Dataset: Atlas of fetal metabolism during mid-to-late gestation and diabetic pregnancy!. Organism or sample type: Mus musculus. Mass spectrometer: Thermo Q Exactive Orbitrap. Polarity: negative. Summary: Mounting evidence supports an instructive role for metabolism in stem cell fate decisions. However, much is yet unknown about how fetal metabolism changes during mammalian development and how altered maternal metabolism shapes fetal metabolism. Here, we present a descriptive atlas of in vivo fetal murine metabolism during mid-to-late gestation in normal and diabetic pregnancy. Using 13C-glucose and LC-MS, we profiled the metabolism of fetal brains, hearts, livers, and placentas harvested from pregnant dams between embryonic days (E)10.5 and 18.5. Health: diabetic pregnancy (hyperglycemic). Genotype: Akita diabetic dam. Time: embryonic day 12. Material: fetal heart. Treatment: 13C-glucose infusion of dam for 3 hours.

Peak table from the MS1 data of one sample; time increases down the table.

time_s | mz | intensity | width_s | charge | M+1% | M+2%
362 | 362.077 | 1.7e5 | 19 | - | - | -
362 | 282.084 | 1.0e5 | 29 | - | - | -
362 | 180.534 | 8.0e4 | 19 | - | - | -
362 | 135.022 | 8.0e4 | 32 | - | - | -
362 | 348.086 | 5.8e4 | 19 | - | - | -
362 | 211.038 | 4.8e4 | 26 | - | - | -
362 | 114.042 | 4.2e4 | 19 | - | - | -
362 | 137.985 | 3.4e4 | 30 | - | - | -
362 | 163.039 | 3.0e4 | 33 | - | - | -
362 | 169.049 | 2.9e4 | 33 | - | - | -
362 | 252.065 | 2.6e4 | 19 | - | - | -
362 | 174.036 | 2.5e4 | 23 | - | - | -
362 | 232.093 | 2.3e4 | 36 | - | - | -
362 | 167.012 | 2.1e4 | 16 | - | - | -
362 | 166.032 | 1.8e4 | 29 | - | - | -
362 | 258.181 | 1.7e4 | 23 | - | - | -
362 | 233.066 | 1.7e4 | 29 | - | - | -
362 | 283.067 | 1.6e4 | 19 | - | - | -
362 | 160.024 | 1.6e4 | 16 | - | - | -
362 | 78.957 | 1.5e4 | 43 | - | - | -
362 | 386.181 | 1.5e4 | 42 | - | - | -
362 | 163.014 | 1.2e4 | 23 | - | - | -
362 | 241.071 | 1.2e4 | 32 | - | - | -
362 | 262.144 | 1.2e4 | 49 | - | - | -
365 | 295.083 | 1.5e5 | 26 | 1 | 17 | -
365 | 182.987 | 7.9e4 | 23 | - | - | -
365 | 114.041 | 5.0e4 | 30 | - | - | -
365 | 552.258 | 3.6e4 | 16 | - | - | -
365 | 349.081 | 3.6e4 | 19 | - | - | -
365 | 294.087 | 3.2e4 | 23 | - | - | -
365 | 159.076 | 2.7e4 | 19 | - | - | -
365 | 326.061 | 2.1e4 | 13 | - | - | -
365 | 114.018 | 1.9e4 | 58 | - | - | -
365 | 290.087 | 1.9e4 | 16 | - | - | -
365 | 198.076 | 1.2e4 | 16 | - | - | -
368 | 164.037 | 2.4e5 | 19 | - | - | -
368 | 159.065 | 9.3e4 | 33 | - | - | -
368 | 363.153 | 7.2e4 | 19 | - | - | -
368 | 203.091 | 5.8e4 | 26 | - | - | -
368 | 175.071 | 5.7e4 | 23 | - | - | -
368 | 205.070 | 5.3e4 | 23 | - | - | -
368 | 243.027 | 4.7e4 | 23 | - | - | -
368 | 339.191 | 4.4e4 | 16 | - | - | -
368 | 193.034 | 3.1e4 | 32 | - | - | -
368 | 384.083 | 2.9e4 | 23 | - | - | -
368 | 524.257 | 2.6e4 | 13 | - | - | -
368 | 361.173 | 2.4e4 | 16 | - | - | -
368 | 174.076 | 2.2e4 | 52 | - | - | -
368 | 304.080 | 2.1e4 | 16 | - | - | -
368 | 224.055 | 2.0e4 | 19 | - | - | -
368 | 155.992 | 1.9e4 | 16 | - | - | -
368 | 182.976 | 1.9e4 | 55 | - | - | -
368 | 160.060 | 1.8e4 | 19 | - | - | -
368 | 144.029 | 1.7e4 | 39 | - | - | -
368 | 145.122 | 1.3e4 | 55 | - | - | -
368 | 76.011 | 1.1e4 | 19 | - | - | -
371 | 111.018 | 1.5e5 | 26 | - | - | -
371 | 245.113 | 8.7e4 | 29 | - | - | -
371 | 120.065 | 5.9e4 | 22 | - | - | -
371 | 180.546 | 4.6e4 | 22 | - | - | -
371 | 502.275 | 4.4e4 | 13 | - | - | -
371 | 224.998 | 4.3e4 | 22 | - | - | -
371 | 207.065 | 3.9e4 | 19 | - | - | -
371 | 159.040 | 3.2e4 | 19 | - | - | -
371 | 523.206 | 2.5e4 | 16 | - | - | -
371 | 88.002 | 2.1e4 | 58 | - | - | -
371 | 141.065 | 2.0e4 | 23 | - | - | -
371 | 166.060 | 2.0e4 | 16 | - | - | -
371 | 248.079 | 1.4e4 | 26 | - | - | -
371 | 199.144 | 1.2e4 | 19 | - | - | -
374 | 262.129 | 1.8e5 | 16 | - | - | -
374 | 141.015 | 1.5e5 | 22 | - | - | -
374 | 327.158 | 1.3e5 | 22 | 1 | 14 | -
374 | 185.005 | 9.5e4 | 22 | - | - | -
374 | 225.037 | 8.9e4 | 19 | - | - | -
374 | 383.202 | 7.9e4 | 19 | - | - | -
374 | 381.223 | 4.8e4 | 16 | - | - | -
374 | 264.089 | 4.4e4 | 16 | - | - | -
374 | 290.067 | 4.1e4 | 22 | - | - | -
374 | 204.087 | 3.9e4 | 23 | - | - | -
374 | 542.327 | 3.7e4 | 16 | - | - | -
374 | 383.112 | 3.1e4 | 13 | - | - | -
374 | 304.100 | 2.9e4 | 19 | - | - | -
374 | 161.055 | 2.7e4 | 26 | - | - | -
374 | 365.192 | 2.3e4 | 13 | - | - | -
374 | 195.074 | 2.2e4 | 13 | - | - | -
374 | 97.026 | 2.1e4 | 19 | - | - | -
374 | 194.044 | 1.9e4 | 16 | - | - | -
374 | 139.036 | 1.7e4 | 13 | - | - | -
374 | 201.123 | 1.5e4 | 16 | - | - | -
374 | 263.076 | 1.5e4 | 29 | - | - | -
374 | 193.071 | 1.4e4 | 16 | - | - | -
378 | 158.117 | 1.9e5 | 23 | 1 | 8 | -
378 | 181.028 | 1.7e5 | 36 | - | - | -
378 | 73.028 | 1.7e5 | 29 | - | - | -
378 | 135.023 | 1.5e5 | 29 | - | - | -
378 | 146.023 | 1.5e5 | 26 | - | - | -
378 | 135.034 | 1.5e5 | 36 | - | - | -
378 | 135.024 | 1.5e5 | 20 | - | - | -
378 | 99.044 | 1.4e5 | 26 | - | - | -
378 | 203.102 | 9.8e4 | 23 | - | - | -
378 | 160.096 | 9.4e4 | 23 | - | - | -
378 | 135.006 | 7.6e4 | 13 | - | - | -
378 | 134.987 | 6.6e4 | 32 | - | - | -
378 | 83.012 | 5.8e4 | 26 | - | - | -
378 | 544.307 | 5.8e4 | 16 | - | - | -
378 | 135.039 | 4.2e4 | 29 | - | - | -
378 | 178.107 | 3.8e4 | 23 | - | - | -
378 | 206.102 | 3.5e4 | 23 | - | - | -
378 | 258.074 | 3.4e4 | 29 | - | - | -
378 | 358.125 | 3.1e4 | 29 | - | - | -
378 | 356.119 | 3.0e4 | 32 | - | - | -
378 | 259.042 | 2.7e4 | 13 | - | - | -
378 | 152.994 | 2.2e4 | 16 | - | - | -
378 | 269.211 | 1.8e4 | 100 | - | - | -
378 | 193.107 | 1.2e4 | 29 | - | - | -
381 | 137.033 | 1.9e5 | 32 | - | - | -
381 | 372.114 | 1.2e5 | 16 | 1 | 12 | -
381 | 116.034 | 1.2e5 | 32 | - | - | -
381 | 293.048 | 1.2e5 | 19 | 1 | 13 | -
381 | 296.134 | 9.7e4 | 19 | - | - | -
381 | 182.991 | 9.3e4 | 92 | - | - | -
381 | 321.112 | 5.9e4 | 20 | - | - | -
381 | 157.010 | 5.3e4 | 16 | - | - | -
381 | 267.024 | 3.6e4 | 13 | - | - | -
381 | 236.077 | 3.4e4 | 33 | - | - | -
381 | 182.930 | 3.0e4 | 89 | - | - | -
381 | 318.103 | 2.9e4 | 16 | - | - | -
381 | 86.036 | 1.7e4 | 13 | - | - | -
381 | 144.102 | 1.7e4 | 19 | - | - | -
381 | 236.173 | 1.6e4 | 71 | - | - | -
381 | 213.185 | 1.5e4 | 52 | - | - | -
381 | 141.054 | 1.3e4 | 58 | - | - | -
384 | 102.055 | 2.3e5 | 36 | - | - | -
384 | 303.057 | 1.4e5 | 16 | - | - | -
384 | 278.056 | 1.3e5 | 20 | - | - | -
384 | 211.000 | 1.1e5 | 23 | - | - | -
384 | 135.033 | 8.7e4 | 42 | - | - | -
384 | 135.071 | 6.6e4 | 26 | - | - | -
384 | 140.918 | 5.3e4 | 20 | - | - | -
384 | 142.916 | 5.1e4 | 20 | - | - | -
384 | 406.147 | 5.1e4 | 16 | - | - | -
384 | 135.035 | 4.4e4 | 45 | - | - | -
384 | 346.117 | 4.1e4 | 23 | - | - | -
384 | 253.092 | 1.5e4 | 13 | - | - | -
387 | 323.078 | 2.2e5 | 20 | 1 | 16 | 11
387 | 135.070 | 8.7e4 | 32 | - | - | -
387 | 207.029 | 6.8e4 | 42 | - | - | -
387 | 322.082 | 5.3e4 | 16 | - | - | -
387 | 178.071 | 4.4e4 | 23 | - | - | -
387 | 183.029 | 4.0e4 | 26 | - | - | -
387 | 329.098 | 3.0e4 | 16 | - | - | -
387 | 407.161 | 2.9e4 | 13 | - | - | -
387 | 231.086 | 1.7e4 | 88 | - | - | -
387 | 155.070 | 1.5e4 | 59 | - | - | -
390 | 258.982 | 1.1e5 | 16 | - | - | -
390 | 282.119 | 9.8e4 | 26 | - | - | -
390 | 192.987 | 9.8e4 | 19 | - | - | -
390 | 254.032 | 7.8e4 | 16 | - | - | -
390 | 214.955 | 5.4e4 | 16 | - | - | -
390 | 230.071 | 5.2e4 | 13 | - | - | -
390 | 216.953 | 5.0e4 | 13 | - | - | -
390 | 327.056 | 4.9e4 | 19 | - | - | -
390 | 211.082 | 4.6e4 | 23 | - | - | -
390 | 194.094 | 3.7e4 | 13 | - | - | -
390 | 456.129 | 3.4e4 | 23 | - | - | -
390 | 318.001 | 2.8e4 | 16 | - | - | -
390 | 316.003 | 2.8e4 | 16 | - | - | -
390 | 194.984 | 2.6e4 | 16 | - | - | -
390 | 390.096 | 2.6e4 | 33 | - | - | -
390 | 301.076 | 2.0e4 | 13 | - | - | -
390 | 388.117 | 1.9e4 | 16 | - | - | -
390 | 233.102 | 1.9e4 | 78 | - | - | -
390 | 217.107 | 1.7e4 | 26 | - | - | -
394 | 217.038 | 1.7e5 | 19 | - | - | -
394 | 218.042 | 1.6e5 | 19 | - | - | -
394 | 320.091 | 1.3e5 | 23 | - | - | -
394 | 260.979 | 1.1e5 | 19 | - | - | -
394 | 201.076 | 1.1e5 | 23 | - | - | -
394 | 160.840 | 1.0e5 | 19 | - | - | -
394 | 80.915 | 1.0e5 | 32 | - | - | -
394 | 162.838 | 9.7e4 | 19 | - | - | -
394 | 78.917 | 9.5e4 | 29 | - | - | -
394 | 226.995 | 6.7e4 | 29 | - | - | -
394 | 132.866 | 6.2e4 | 39 | - | - | -
394 | 303.001 | 6.2e4 | 26 | - | - | -
394 | 220.039 | 5.9e4 | 23 | - | - | -
394 | 134.986 | 5.9e4 | 20 | - | - | -
394 | 127.025 | 5.1e4 | 19 | - | - | -
394 | 218.940 | 4.6e4 | 19 | - | - | -
394 | 433.063 | 3.8e4 | 19 | - | - | -
394 | 134.863 | 3.6e4 | 36 | - | - | -
394 | 378.096 | 3.4e4 | 13 | - | - | -
394 | 220.937 | 3.0e4 | 16 | - | - | -
394 | 417.178 | 2.9e4 | 20 | - | - | -
394 | 191.066 | 2.8e4 | 23 | - | - | -
394 | 136.876 | 2.8e4 | 13 | - | - | -
394 | 169.833 | 2.6e4 | 13 | - | - | -
394 | 265.002 | 2.6e4 | 16 | - | - | -
394 | 229.071 | 2.4e4 | 75 | - | - | -
